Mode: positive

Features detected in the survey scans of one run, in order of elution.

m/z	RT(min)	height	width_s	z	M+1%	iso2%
660.368	10.34	2.5e1	7	-	-	-
498.334	10.34	2.1e1	4	-	-	-
355.274	10.34	1.0e1	5	-	-	-
261.226	10.35	2.4e1	5	-	-	-
615.314	10.35	1.5e1	3	-	-	-
368.645	10.35	9.1e0	2	-	-	-
113.018	10.36	1.8e1	16	-	-	-
139.994	10.38	2.9e1	9	-	-	-
117.966	10.38	9.1e0	7	-	-	-
159.970	10.39	1.1e1	4	-	-	-
111.523	10.43	2.3e1	29	-	-	-
169.983	10.43	1.7e1	5	-	-	-
165.989	10.44	1.2e1	6	-	-	-
130.972	10.45	3.4e1	17	-	-	-
477.293	10.45	2.2e1	6	-	-	-
115.969	10.46	2.3e1	16	-	-	-
112.520	10.46	2.0e1	6	-	-	-
154.992	10.47	1.8e1	2	-	-	-
130.013	10.48	1.6e1	3	-	-	-
117.940	10.48	1.0e1	4	-	-	-
158.009	10.49	2.0e1	7	-	-	-
143.962	10.49	1.9e1	17	-	-	-
241.891	10.49	1.6e1	7	-	-	-
141.003	10.49	1.5e1	7	-	-	-
186.967	10.51	3.9e1	6	-	-	-
113.014	10.54	1.4e1	7	-	-	-
130.013	10.54	1.3e1	9	-	-	-
112.963	10.54	1.4e1	17	-	-	-
154.994	10.58	1.9e1	3	-	-	-
516.327	10.59	1.8e1	3	-	-	-
730.793	10.59	1.7e1	5	-	-	-
659.376	10.60	5.0e1	4	-	-	-
366.151	10.60	3.5e1	7	2	54	-
569.243	10.60	2.0e1	6	-	-	-
471.269	10.60	1.3e1	4	-	-	-
279.240	10.60	1.3e1	5	-	-	-
722.443	10.60	2.7e1	3	-	-	-
368.655	10.60	2.7e1	4	-	-	-
595.295	10.60	1.6e1	3	-	-	-
1044.020	10.60	1.5e1	3	-	-	-
732.793	10.60	1.2e1	4	-	-	-
795.214	10.60	1.2e1	2	-	-	-
735.303	10.60	1.2e1	4	-	-	-
117.962	10.60	1.1e1	7	-	-	-
369.148	10.60	1.1e1	4	-	-	-
704.842	10.61	4.1e1	3	-	-	-
715.335	10.61	3.0e1	3	-	-	-
1043.537	10.61	2.4e1	3	-	-	-
365.649	10.61	1.7e1	4	-	-	-
1042.523	10.61	1.5e1	2	-	-	-
572.250	10.61	1.0e1	4	-	-	-
498.330	10.62	2.7e1	4	-	-	-
269.184	10.62	1.3e1	3	-	-	-
159.973	10.63	1.5e1	6	-	-	-
111.986	10.63	1.4e1	5	-	-	-
115.970	10.64	2.5e1	4	-	-	-
184.991	10.64	2.0e1	7	-	-	-
577.288	10.64	1.7e1	3	-	-	-
154.998	10.65	1.3e1	3	-	-	-
169.981	10.66	1.2e1	5	-	-	-
144.988	10.66	1.0e1	3	-	-	-
113.016	10.67	9.1e0	4	-	-	-
130.973	10.68	2.6e1	4	-	-	-
241.890	10.68	1.6e1	10	-	-	-
156.996	10.68	1.0e1	5	-	-	-
113.020	10.71	1.8e1	3	-	-	-
112.966	10.71	1.4e1	4	-	-	-
275.211	10.71	1.2e1	2	-	-	-
158.004	10.72	2.4e1	6	-	-	-
111.984	10.72	1.4e1	3	-	-	-
114.967	10.72	9.1e0	2	-	-	-
572.250	10.73	1.2e1	4	-	-	-
286.624	10.74	2.4e1	4	-	-	-
287.628	10.74	1.4e1	4	-	-	-
412.214	10.75	2.0e1	4	-	-	-
240.105	10.75	1.1e1	4	-	-	-
130.969	10.76	2.8e1	5	-	-	-
169.982	10.76	1.7e1	5	-	-	-
128.955	10.78	3.6e1	27	-	-	-
141.963	10.79	4.0e1	3	-	-	-
141.991	10.80	1.4e1	4	-	-	-
139.995	10.82	2.9e1	5	-	-	-
100.014	10.82	1.3e1	5	-	-	-
110.023	10.82	3.2e1	7	-	-	-
521.279	10.82	2.2e1	5	-	-	-
158.012	10.83	2.2e1	4	-	-	-
141.001	10.83	1.6e1	2	-	-	-
114.971	10.84	1.1e1	8	-	-	-
130.014	10.85	1.3e1	6	-	-	-
144.990	10.85	1.2e1	5	-	-	-
186.964	10.86	4.6e1	26	-	-	-
143.968	10.86	2.1e1	6	-	-	-
113.019	10.86	1.6e1	6	-	-	-
111.986	10.86	1.6e1	7	-	-	-
112.964	10.87	1.2e1	10	-	-	-
141.966	10.87	3.7e1	7	-	-	-
182.981	10.88	1.5e1	5	-	-	-
775.439	10.88	1.3e1	5	-	-	-
258.888	10.88	1.0e1	5	-	-	-
241.889	10.89	1.9e1	11	-	-	-
110.020	10.90	3.8e1	52	-	-	-
115.968	10.90	2.5e1	17	-	-	-
154.999	10.91	1.5e1	8	-	-	-
184.992	10.93	2.2e1	8	-	-	-
112.520	10.94	1.8e1	12	-	-	-
139.992	10.95	3.7e1	38	-	-	-
165.987	10.95	9.1e0	4	-	-	-
111.523	10.96	2.5e1	29	-	-	-
829.357	10.96	1.0e1	5	-	-	-
351.159	10.97	1.4e1	3	-	-	-
143.963	10.98	1.9e1	5	-	-	-
348.146	10.98	1.9e1	5	-	-	-
182.981	10.98	1.7e1	2	-	-	-
258.889	10.98	9.1e0	5	-	-	-
141.961	10.99	3.0e1	5	-	-	-
102.013	11.00	9.1e0	6	-	-	-
159.974	11.01	1.2e1	5	-	-	-
335.264	11.01	1.2e1	3	-	-	-
142.992	11.01	9.6e0	7	-	-	-
130.971	11.02	3.2e1	17	-	-	-
241.895	11.02	1.5e1	6	-	-	-
141.000	11.03	1.5e1	16	-	-	-
117.969	11.04	1.3e1	3	-	-	-
430.897	11.04	1.8e1	5	-	-	-
432.898	11.04	1.3e1	5	-	-	-
155.005	11.04	1.2e1	5	-	-	-
184.993	11.05	2.5e1	13	-	-	-
143.966	11.05	2.1e1	6	-	-	-
775.444	11.05	2.0e1	10	-	-	-
184.989	11.06	3.1e1	8	-	-	-
145.955	11.08	1.2e1	4	-	-	-
100.012	11.09	1.5e1	7	-	-	-
169.989	11.09	1.2e1	3	-	-	-
558.173	11.11	1.8e1	6	-	-	-
469.249	11.13	2.3e1	5	-	-	-
494.343	11.13	1.1e1	3	-	-	-
165.990	11.13	1.0e1	6	-	-	-
114.976	11.13	9.2e0	2	-	-	-
487.254	11.14	3.6e1	7	-	-	-
113.969	11.17	4.1e1	7	-	-	-
241.891	11.17	1.8e1	9	-	-	-
494.328	11.17	1.3e1	5	-	-	-
335.264	11.17	1.0e1	3	-	-	-
130.974	11.18	3.3e1	3	-	-	-
141.966	11.19	3.3e1	11	-	-	-
182.993	11.20	1.4e1	7	-	-	-
291.201	11.20	4.2e1	4	-	-	-
158.010	11.20	1.8e1	5	-	-	-
156.997	11.21	1.0e1	3	-	-	-
337.278	11.22	2.9e1	4	-	-	-
112.519	11.24	1.8e1	22	-	-	-
1015.315	11.24	1.2e1	2	-	-	-
184.989	11.26	2.1e1	11	-	-	-
1352.413	11.26	1.2e1	5	-	-	-
1019.059	11.26	1.1e1	6	-	-	-
1353.069	11.26	1.0e1	5	-	-	-
115.970	11.26	2.3e1	8	-	-	-
1018.827	11.26	1.4e1	2	-	-	-
102.011	11.26	1.0e1	3	-	-	-
1014.800	11.27	1.5e1	6	-	-	-
452.244	11.28	3.3e1	4	-	-	-
141.000	11.29	1.9e1	5	-	-	-
182.968	11.30	1.9e1	4	-	-	-
412.222	11.30	1.6e1	2	-	-	-
603.262	11.30	1.1e1	4	-	-	-
635.220	11.31	4.2e1	6	-	-	-
637.206	11.31	1.5e1	7	-	-	-
634.199	11.31	1.2e1	5	-	-	-
632.208	11.31	2.4e1	6	-	-	-
596.322	11.31	2.0e1	6	-	-	-
112.959	11.31	1.1e1	4	-	-	-
169.979	11.31	9.1e0	7	-	-	-
633.207	11.32	2.9e1	4	-	-	-
113.018	11.33	2.2e1	14	-	-	-
100.015	11.33	1.1e1	6	-	-	-
113.968	11.34	4.7e1	17	-	-	-
141.963	11.34	3.3e1	10	-	-	-
182.989	11.35	1.5e1	4	-	-	-
102.016	11.35	9.3e0	4	-	-	-
130.970	11.36	3.0e1	14	-	-	-
261.225	11.37	2.9e1	5	-	-	-
366.380	11.37	1.6e1	8	-	-	-
568.246	11.37	1.5e1	4	-	-	-
354.283	11.37	2.6e1	4	-	-	-
143.963	11.37	2.1e1	7	-	-	-
569.233	11.37	1.0e1	3	-	-	-
523.287	11.38	2.7e1	5	-	-	-
337.274	11.38	2.3e1	4	-	-	-
732.311	11.38	1.2e1	4	-	-	-
130.014	11.38	1.1e1	7	-	-	-
139.994	11.39	3.5e1	10	-	-	-
143.967	11.39	2.2e1	4	-	-	-
158.007	11.39	1.8e1	12	-	-	-
182.974	11.40	2.0e1	4	-	-	-
482.330	11.41	3.3e1	4	-	-	-
139.991	11.42	3.3e1	5	-	-	-
130.973	11.43	2.0e1	4	-	-	-
776.455	11.44	9.1e0	6	-	-	-
184.992	11.45	3.0e1	7	-	-	-
559.181	11.46	3.8e1	3	-	-	-
158.012	11.46	1.5e1	5	-	-	-
165.993	11.46	1.1e1	6	-	-	-
217.201	11.46	1.0e1	8	-	-	-
1065.455	11.47	2.0e1	5	-	-	-
534.215	11.47	1.3e1	2	-	-	-
561.189	11.48	4.6e1	5	-	-	-
275.202	11.48	2.6e1	6	-	-	-
1010.508	11.48	2.3e1	4	-	-	-
337.273	11.48	1.8e1	6	-	-	-
211.045	11.48	1.4e1	5	-	-	-
460.292	11.48	5.0e1	4	-	-	-
229.055	11.48	3.9e1	6	-	-	-
984.572	11.48	3.8e1	4	1	45	-
111.522	11.48	3.2e1	35	-	-	-
403.165	11.48	2.1e1	6	-	-	-
470.137	11.48	1.5e1	3	-	-	-
1009.521	11.49	4.9e1	4	-	-	-
559.187	11.49	4.3e1	4	-	-	-
241.204	11.49	2.3e1	5	-	-	-
247.061	11.49	1.3e1	6	-	-	-
1066.441	11.49	1.0e1	6	-	-	-
1011.530	11.50	3.2e1	5	-	-	-
533.217	11.50	1.5e1	4	-	-	-
559.674	11.50	1.1e1	4	-	-	-
471.256	11.51	2.7e1	3	-	-	-
540.769	11.52	1.8e1	3	-	-	-
541.768	11.52	1.4e1	3	-	-	-
104.110	11.52	9.1e0	3	-	-	-
287.635	11.53	4.4e1	3	-	-	-
619.274	11.53	3.6e1	4	-	-	-
1024.607	11.53	3.2e1	3	1	47	-
547.296	11.53	3.0e1	4	-	-	-
412.220	11.53	5.1e1	5	-	-	-
336.273	11.53	4.6e1	7	-	-	-
287.133	11.53	2.6e1	6	-	-	-
453.242	11.53	2.1e1	4	-	-	-
548.309	11.54	3.3e1	3	-	-	-
288.636	11.54	3.1e1	4	-	-	-
139.994	11.54	2.9e1	10	-	-	-
549.306	11.54	2.1e1	4	-	-	-
574.262	11.54	1.8e1	2	-	-	-
278.626	11.54	1.8e1	3	-	-	-
289.634	11.54	1.6e1	4	-	-	-
158.005	11.55	1.3e1	3	-	-	-
165.989	11.55	1.1e1	4	-	-	-
154.993	11.56	2.2e1	5	-	-	-
112.523	11.56	1.2e1	4	-	-	-
145.963	11.56	9.7e0	5	-	-	-
636.222	11.57	1.9e1	6	-	-	-
128.953	11.58	2.4e1	5	-	-	-
632.196	11.59	3.4e1	3	-	-	-
596.324	11.59	3.2e1	3	-	-	-
423.289	11.59	1.7e1	4	-	-	-
405.262	11.59	1.3e1	4	-	-	-
130.011	11.59	1.1e1	5	-	-	-
545.785	11.59	9.1e0	3	-	-	-
637.213	11.59	2.4e1	6	-	-	-
309.037	11.59	1.8e1	4	-	-	-
542.281	11.60	3.6e1	4	-	-	-
311.033	11.60	3.0e1	3	-	-	-
286.125	11.60	2.4e1	4	-	-	-
336.270	11.60	2.2e1	3	-	-	-
141.001	11.60	1.4e1	4	-	-	-
569.247	11.61	4.7e1	4	-	-	-
633.211	11.61	3.8e1	6	-	-	-
143.969	11.61	2.3e1	8	-	-	-
311.031	11.61	2.2e1	3	-	-	-
130.971	11.61	2.2e1	8	-	-	-
572.254	11.61	1.3e1	3	-	-	-
515.323	11.62	3.7e1	2	-	-	-
617.264	11.62	1.8e1	5	-	-	-
243.215	11.63	2.9e1	4	-	-	-
407.199	11.63	1.8e1	3	-	-	-
186.967	11.64	3.9e1	8	-	-	-
101.075	11.65	1.1e1	4	-	-	-
128.957	11.66	2.4e1	7	-	-	-
100.015	11.66	9.6e0	5	-	-	-
125.967	11.67	9.3e0	7	-	-	-
115.969	11.68	2.5e1	12	-	-	-
223.997	11.68	1.4e1	7	-	-	-
597.316	11.69	3.0e1	7	-	-	-
117.966	11.69	1.3e1	5	-	-	-
117.960	11.70	1.0e1	5	-	-	-
112.967	11.72	1.5e1	4	-	-	-
101.071	11.72	1.2e1	4	-	-	-
141.965	11.73	3.8e1	13	-	-	-
100.011	11.75	9.7e0	7	-	-	-
115.968	11.75	2.4e1	5	-	-	-
140.999	11.75	1.8e1	4	-	-	-
241.889	11.76	1.7e1	4	-	-	-
169.980	11.76	9.1e0	4	-	-	-
159.973	11.77	1.0e1	3	-	-	-
111.989	11.78	1.3e1	5	-	-	-
154.996	11.78	1.1e1	3	-	-	-
101.010	11.78	9.1e0	5	-	-	-
523.289	11.79	4.9e1	7	-	-	-
130.013	11.80	1.0e1	3	-	-	-
1103.561	11.80	1.2e1	2	-	-	-
128.955	11.81	2.7e1	18	-	-	-
454.299	11.82	3.2e1	4	-	-	-
101.071	11.82	1.6e1	10	-	-	-
141.964	11.83	4.2e1	7	-	-	-
130.972	11.83	2.3e1	8	-	-	-
184.990	11.84	3.5e1	8	-	-	-
100.016	11.84	1.4e1	5	-	-	-
241.889	11.85	1.5e1	3	-	-	-
243.891	11.86	1.1e1	4	-	-	-
563.204	11.87	1.7e1	5	-	-	-
498.350	11.87	1.3e1	4	-	-	-
366.380	11.88	1.9e1	9	-	-	-
748.547	11.88	1.4e1	4	-	-	-
117.962	11.88	1.2e1	12	-	-	-
137.973	11.88	1.1e1	5	-	-	-
130.012	11.90	1.3e1	4	-	-	-
508.288	11.91	2.7e1	5	-	-	-
253.054	11.91	1.3e1	5	-	-	-
445.199	11.91	1.0e1	4	-	-	-
143.965	11.92	3.0e1	25	-	-	-
184.991	11.92	2.6e1	4	-	-	-
241.889	11.92	1.7e1	2	-	-	-
661.504	11.92	1.2e1	3	-	-	-
337.283	11.92	1.0e1	8	-	-	-
144.987	11.93	1.0e1	5	-	-	-
366.374	11.95	1.8e1	7	-	-	-
165.993	11.95	1.5e1	3	-	-	-
100.012	11.95	1.3e1	9	-	-	-
130.972	11.99	2.2e1	5	-	-	-
115.971	12.00	2.3e1	11	-	-	-
184.988	12.01	4.0e1	7	-	-	-
243.894	12.01	1.1e1	4	-	-	-
529.417	12.02	2.5e1	4	-	-	-
113.020	12.02	1.9e1	11	-	-	-
113.967	12.02	4.4e1	55	-	-	-
489.343	12.02	4.0e1	4	1	43	-
512.426	12.02	1.9e1	5	-	-	-
141.000	12.03	1.5e1	4	-	-	-
454.379	12.04	4.3e1	5	-	-	-
291.263	12.05	5.1e1	4	-	-	-
468.390	12.05	3.3e1	3	1	29	-
158.003	12.05	2.0e1	10	-	-	-
111.985	12.05	1.4e1	6	-	-	-
423.342	12.06	4.9e1	4	-	-	-
186.962	12.06	2.9e1	6	-	-	-
184.991	12.07	3.6e1	5	-	-	-
142.993	12.07	1.1e1	12	-	-	-
158.011	12.08	1.8e1	5	-	-	-
415.311	12.09	2.1e1	5	-	-	-
371.273	12.10	1.7e1	3	-	-	-
130.010	12.10	1.0e1	5	-	-	-
182.972	12.11	2.2e1	9	-	-	-
101.012	12.11	9.1e0	4	-	-	-
100.510	12.13	3.8e1	52	-	-	-
141.963	12.13	3.8e1	15	-	-	-
137.967	12.13	1.4e1	10	-	-	-
140.999	12.14	1.9e1	3	-	-	-
380.344	12.16	2.2e1	5	1	18	-
337.278	12.16	1.4e1	6	-	-	-
278.197	12.16	1.0e1	3	-	-	-
178.997	12.16	9.1e0	4	-	-	-
580.308	12.17	3.3e1	6	-	-	-
598.304	12.17	2.2e1	4	-	-	-
415.305	12.17	1.7e1	3	-	-	-
518.327	12.17	1.4e1	4	-	-	-
580.300	12.18	3.6e1	6	-	-	-
349.312	12.19	1.9e1	3	-	-	-
277.633	12.19	9.1e0	3	-	-	-
145.950	12.19	1.4e1	3	-	-	-
156.996	12.19	1.2e1	7	-	-	-
454.285	12.19	9.1e0	4	-	-	-
113.016	12.20	2.4e1	14	-	-	-
371.287	12.20	2.0e1	8	-	-	-
337.287	12.21	1.4e1	6	-	-	-
182.975	12.22	3.5e1	4	-	-	-
532.384	12.22	1.5e1	3	-	-	-
140.960	12.22	1.0e1	10	-	-	-
488.366	12.24	1.8e1	2	-	-	-
154.999	12.24	1.1e1	3	-	-	-
366.376	12.24	1.9e1	6	-	-	-
113.019	12.25	2.3e1	5	-	-	-
138.987	12.25	1.3e1	3	-	-	-
142.995	12.26	1.1e1	11	-	-	-
178.995	12.26	1.0e1	4	-	-	-
241.894	12.27	2.0e1	11	-	-	-
115.969	12.30	2.9e1	39	-	-	-
140.995	12.30	1.9e1	6	-	-	-
165.992	12.30	1.7e1	5	-	-	-
130.973	12.30	1.6e1	12	-	-	-
130.967	12.30	1.3e1	5	-	-	-
394.359	12.30	9.1e0	7	-	-	-
241.889	12.31	2.2e1	6	-	-	-
243.895	12.31	1.4e1	5	-	-	-
137.965	12.31	1.0e1	3	-	-	-
145.955	12.34	2.1e1	6	-	-	-
415.237	12.34	1.9e1	4	-	-	-
125.969	12.34	1.3e1	5	-	-	-
156.996	12.34	1.0e1	7	-	-	-
184.991	12.35	3.2e1	13	-	-	-
111.523	12.35	4.1e1	55	-	-	-
335.268	12.35	2.4e1	10	-	-	-
100.011	12.35	1.2e1	3	-	-	-
